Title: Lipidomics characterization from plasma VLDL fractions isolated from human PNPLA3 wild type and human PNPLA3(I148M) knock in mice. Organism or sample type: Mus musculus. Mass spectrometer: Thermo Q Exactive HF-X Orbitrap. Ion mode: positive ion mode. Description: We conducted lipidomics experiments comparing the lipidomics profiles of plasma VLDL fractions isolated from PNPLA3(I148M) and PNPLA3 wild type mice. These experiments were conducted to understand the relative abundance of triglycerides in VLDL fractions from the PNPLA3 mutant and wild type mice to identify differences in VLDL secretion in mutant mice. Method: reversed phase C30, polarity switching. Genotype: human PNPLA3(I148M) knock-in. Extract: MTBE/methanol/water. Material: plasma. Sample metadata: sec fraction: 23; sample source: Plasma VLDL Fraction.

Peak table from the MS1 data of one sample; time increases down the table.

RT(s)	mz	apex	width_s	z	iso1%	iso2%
1048	337.160	1.2e5	18	-	-	-
1048	217.120	1.1e5	8	-	-	-
1049	299.110	4.8e5	421	-	-	-
1049	615.581	3.5e5	6	-	-	-
1049	381.150	1.5e5	63	-	-	-
1049	716.553	1.4e5	5	-	-	-
1049	277.202	1.3e5	19	-	-	-
1049	315.122	1.3e5	15	-	-	-
1049	723.515	1.2e5	11	-	-	-
1049	373.183	1.1e5	26	-	-	-
1050	593.598	3.0e5	7	1	54	-
1050	665.599	1.7e5	88	-	-	-
1050	430.364	1.3e5	6	-	-	-
1050	211.144	1.2e5	11	-	-	-
1050	748.522	1.2e5	16	-	-	-
1050	751.632	1.2e5	11	-	-	-
1051	242.035	1.4e5	20	-	-	-
1051	251.223	1.2e5	8	-	-	-
1051	210.085	1.2e5	11	-	-	-
1051	266.147	1.1e5	29	-	-	-
1052	766.656	1.8e5	10	-	-	-
1053	771.612	1.8e5	9	-	-	-
1053	216.146	1.2e5	36	-	-	-
1054	437.193	1.4e5	4	-	-	-
1054	409.198	1.2e5	25	-	-	-
1055	413.324	1.5e5	28	-	-	-
1055	405.126	1.2e5	19	-	-	-
1056	409.255	1.2e5	8	-	-	-
1057	1007.290	4.3e5	6	1	95	78
1057	1051.317	4.0e5	5	1	84	69
1057	1034.307	3.7e5	5	1	88	73
1057	1033.305	3.5e5	6	-	-	-
1057	1049.319	2.5e5	5	-	-	-
1057	335.219	1.3e5	35	-	-	-
1058	513.420	1.5e5	66	-	-	-
1058	343.154	1.4e5	54	-	-	-
1058	341.230	1.3e5	14	-	-	-
1058	466.375	1.2e5	15	-	-	-
1059	230.124	3.9e5	411	-	-	-
1059	293.172	1.5e5	72	-	-	-
1059	263.187	1.3e5	41	-	-	-
1059	522.508	1.3e5	8	-	-	-
1059	311.145	1.3e5	33	-	-	-
1059	365.192	1.2e5	14	-	-	-
1059	337.138	1.8e5	67	-	-	-
1059	542.427	1.7e5	163	-	-	-
1059	390.298	1.4e5	26	-	-	-
1059	293.209	1.4e5	130	-	-	-
1059	319.224	1.3e5	6	-	-	-
1059	295.224	1.2e5	40	-	-	-
1059	315.122	1.2e5	12	-	-	-
1059	279.158	1.2e5	16	-	-	-
1059	706.594	1.1e5	11	-	-	-
1060	919.882	2.3e5	5	-	-	-
1060	956.876	2.0e5	7	1	68	-
1060	761.672	1.4e5	14	-	-	-
1060	369.350	1.4e5	8	-	-	-
1060	294.228	1.1e5	10	-	-	-
1061	340.332	1.5e5	38	-	-	-
1061	748.521	1.3e5	6	-	-	-
1061	360.324	1.3e5	19	-	-	-
1061	241.070	1.2e5	19	-	-	-
1061	243.019	1.1e5	34	-	-	-
1062	265.132	1.4e5	14	-	-	-
1062	212.176	1.2e5	14	-	-	-
1062	552.478	1.1e5	5	-	-	-
1062	228.146	1.1e5	33	-	-	-
1064	735.638	1.6e5	11	-	-	-
1065	341.157	1.3e5	21	-	-	-
1065	335.219	1.3e5	11	-	-	-
1065	251.223	1.2e5	12	-	-	-
1065	209.165	1.1e5	25	-	-	-
1066	281.234	1.3e5	33	-	-	-
1066	987.846	1.2e5	5	-	-	-
1066	676.603	3.8e5	6	1	43	-
1066	965.865	1.5e5	5	-	-	-
1066	261.242	1.3e5	9	-	-	-
1066	339.214	1.2e5	19	-	-	-
1066	240.190	1.2e5	31	-	-	-
1067	790.589	1.1e5	12	-	-	-
1069	732.548	1.2e5	9	-	-	-
1070	248.187	1.6e5	25	-	-	-
1070	679.636	1.4e5	30	-	-	-
1070	409.255	1.4e5	25	-	-	-
1070	263.149	1.2e5	11	-	-	-
1071	420.332	1.6e5	61	-	-	-
1071	309.167	1.3e5	15	-	-	-
1071	364.305	1.3e5	31	-	-	-
1071	224.893	1.1e5	25	-	-	-
1071	476.307	1.1e5	14	-	-	-
1072	295.151	1.3e5	7	-	-	-
1073	281.172	1.5e5	66	-	-	-
1074	222.171	1.2e5	17	-	-	-
1074	751.632	1.2e5	4	-	-	-
1075	272.186	1.2e5	17	-	-	-
1076	282.117	1.6e5	19	-	-	-
1076	224.892	1.3e5	11	-	-	-
1076	277.202	1.2e5	16	-	-	-
1077	1055.945	4.0e5	7	1	73	-
1077	1026.934	1.7e5	6	-	-	-
1077	338.217	1.5e5	39	-	-	-
1077	1052.947	1.4e5	4	-	-	-
1077	245.172	1.3e5	17	-	-	-
1077	1011.917	1.2e5	4	-	-	-
1078	563.533	3.4e5	149	1	46	-
1078	744.593	1.7e5	5	-	-	-
1078	226.012	1.5e5	11	-	-	-
1078	211.144	1.2e5	16	-	-	-
1079	670.609	2.9e5	4	1	57	-
1079	534.544	1.8e5	162	-	-	-
1079	726.611	1.6e5	40	-	-	-
1079	207.149	1.4e5	32	-	-	-
1079	341.157	1.3e5	22	-	-	-
1080	630.619	2.4e5	4	-	-	-
1080	220.935	1.6e5	93	-	-	-
1080	503.494	1.5e5	49	-	-	-
1080	274.201	1.2e5	23	-	-	-
1080	592.568	1.2e5	14	-	-	-
1080	263.149	1.1e5	10	-	-	-
1080	256.087	1.1e5	5	-	-	-
1081	665.599	1.7e5	21	-	-	-
1081	477.478	1.4e5	31	-	-	-
1081	378.321	1.2e5	5	-	-	-
1081	240.153	1.1e5	8	-	-	-
1082	229.105	1.6e5	91	-	-	-
1082	222.135	1.3e5	61	-	-	-
1082	275.147	1.3e5	10	-	-	-
1082	212.176	1.3e5	11	-	-	-
1083	219.086	1.7e5	83	-	-	-
1083	406.293	1.3e5	7	-	-	-
1083	218.108	1.2e5	12	-	-	-
1083	766.718	1.2e5	17	-	-	-
1084	373.183	1.5e5	48	-	-	-
1084	246.120	1.5e5	88	-	-	-
1084	267.193	1.4e5	8	-	-	-
1084	261.196	1.3e5	14	-	-	-
1084	263.187	1.3e5	4	-	-	-
1084	522.508	1.2e5	21	-	-	-
1084	251.223	1.2e5	11	-	-	-
1085	240.171	1.5e5	91	-	-	-
1085	204.124	1.3e5	23	-	-	-
1085	264.181	1.2e5	20	-	-	-
1086	321.264	1.4e5	37	-	-	-
1086	606.602	1.3e5	22	-	-	-
1086	210.098	1.3e5	19	-	-	-
1086	335.219	1.2e5	14	-	-	-
1086	365.192	1.2e5	8	-	-	-
1088	1125.335	3.6e5	5	1	79	77
1088	1107.324	3.4e5	5	1	105	75
1088	751.633	1.3e5	19	-	-	-
1088	381.340	1.2e5	28	-	-	-
1088	1081.309	2.6e5	4	1	102	99
1088	714.688	2.3e5	8	1	60	-
1088	1122.339	1.7e5	3	1	112	-
1088	341.112	1.2e5	9	-	-	-
1089	719.646	4.0e5	8	1	51	-
1089	392.288	1.4e5	54	-	-	-
1089	235.192	1.3e5	37	-	-	-
1089	497.425	1.3e5	18	-	-	-
1089	279.157	1.2e5	17	-	-	-
1090	622.614	5.2e5	6	1	43	-
1090	605.600	2.7e5	103	-	-	-
1090	604.603	2.4e5	5	-	-	-
1090	644.596	2.2e5	5	-	-	-
1090	245.172	1.3e5	17	-	-	-
1090	409.198	1.3e5	28	-	-	-
1090	432.238	1.1e5	9	-	-	-
1091	689.643	1.9e5	64	-	-	-
1091	215.175	1.6e5	87	-	-	-
1091	429.319	1.4e5	64	-	-	-
1091	240.153	1.2e5	6	-	-	-
1091	740.702	1.1e5	8	-	-	-
1092	343.224	1.7e5	78	-	-	-
1092	295.224	1.4e5	15	-	-	-
1093	356.285	2.0e5	228	-	-	-
1093	744.674	1.5e5	28	-	-	-
1094	265.132	1.3e5	12	-	-	-
1095	770.690	1.6e5	40	-	-	-
1095	305.157	1.2e5	9	-	-	-
1096	533.541	4.2e5	124	-	-	-
1096	432.280	1.6e5	19	-	-	-
1096	323.219	1.6e5	176	-	-	-
1096	339.214	1.5e5	28	-	-	-
1096	289.117	1.4e5	24	-	-	-
1096	541.451	1.4e5	7	-	-	-
1096	218.108	1.2e5	5	-	-	-
1096	814.715	1.2e5	5	-	-	-
1096	961.831	1.5e5	11	-	-	-
1096	740.578	1.4e5	16	-	-	-
1096	267.144	1.2e5	17	-	-	-
1097	337.160	1.3e5	20	-	-	-
1097	341.230	1.3e5	20	-	-	-
1099	224.150	1.6e5	314	-	-	-
1099	369.350	1.6e5	10	-	-	-
1099	280.176	1.5e5	220	-	-	-
1099	210.085	1.4e5	7	-	-	-
1100	291.254	1.4e5	203	-	-	-
1100	241.070	1.3e5	25	-	-	-
1101	240.190	1.4e5	61	-	-	-
1102	341.157	1.2e5	18	-	-	-
